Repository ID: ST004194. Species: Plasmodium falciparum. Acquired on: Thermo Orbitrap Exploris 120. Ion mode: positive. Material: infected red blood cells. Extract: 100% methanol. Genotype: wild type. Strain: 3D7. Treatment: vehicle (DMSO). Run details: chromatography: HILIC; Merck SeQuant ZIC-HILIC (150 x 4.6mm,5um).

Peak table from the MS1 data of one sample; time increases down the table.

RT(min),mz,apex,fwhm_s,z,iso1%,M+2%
8.05,581.341,5.6e5,13,-,-,-
8.05,753.260,5.1e5,33,-,-,-
8.05,845.342,4.4e5,28,-,-,-
8.05,760.201,3.8e5,10,-,-,-
8.05,432.184,3.7e5,21,-,-,-
8.05,466.197,3.4e5,9,-,-,-
8.07,499.187,1.7e6,68,-,-,-
8.07,885.409,3.2e5,27,-,-,-
8.08,684.481,6.4e5,5,-,-,-
8.08,855.726,5.6e5,11,-,-,-
8.08,940.398,4.9e5,36,-,-,-
8.08,739.282,4.3e5,59,-,-,-
8.10,239.085,1.5e6,13,-,-,-
8.10,719.304,6.3e5,26,-,-,-
8.10,477.150,3.3e5,5,-,-,-
8.10,255.109,2.7e5,9,-,-,-
8.11,684.382,4.9e5,16,-,-,-
8.11,760.361,3.4e5,9,-,-,-
8.11,977.261,2.9e5,6,-,-,-
8.11,459.191,2.7e5,13,-,-,-
8.11,538.164,2.6e5,14,-,-,-
8.11,526.874,2.5e5,11,-,-,-
8.13,159.149,9.8e5,11,-,-,-
8.13,855.601,7.4e5,7,-,-,-
8.13,176.128,5.2e5,17,-,-,-
8.13,469.339,3.5e5,8,-,-,-
8.14,239.073,1.3e6,4,-,-,-
8.14,328.190,1.3e6,36,-,-,-
8.14,684.582,6.3e5,5,-,-,-
8.14,370.110,3.4e5,15,-,-,-
8.14,240.119,3.4e5,5,-,-,-
8.14,242.157,2.6e5,5,-,-,-
8.16,337.679,1.8e6,11,2,29,-
8.16,239.141,9.0e5,8,-,-,-
8.16,243.105,6.0e5,27,-,-,-
8.16,1034.435,5.8e5,7,-,-,-
8.16,472.357,5.8e5,24,-,-,-
8.16,836.853,5.4e5,19,-,-,-
8.16,940.898,5.0e5,26,-,-,-
8.16,477.253,4.4e5,13,-,-,-
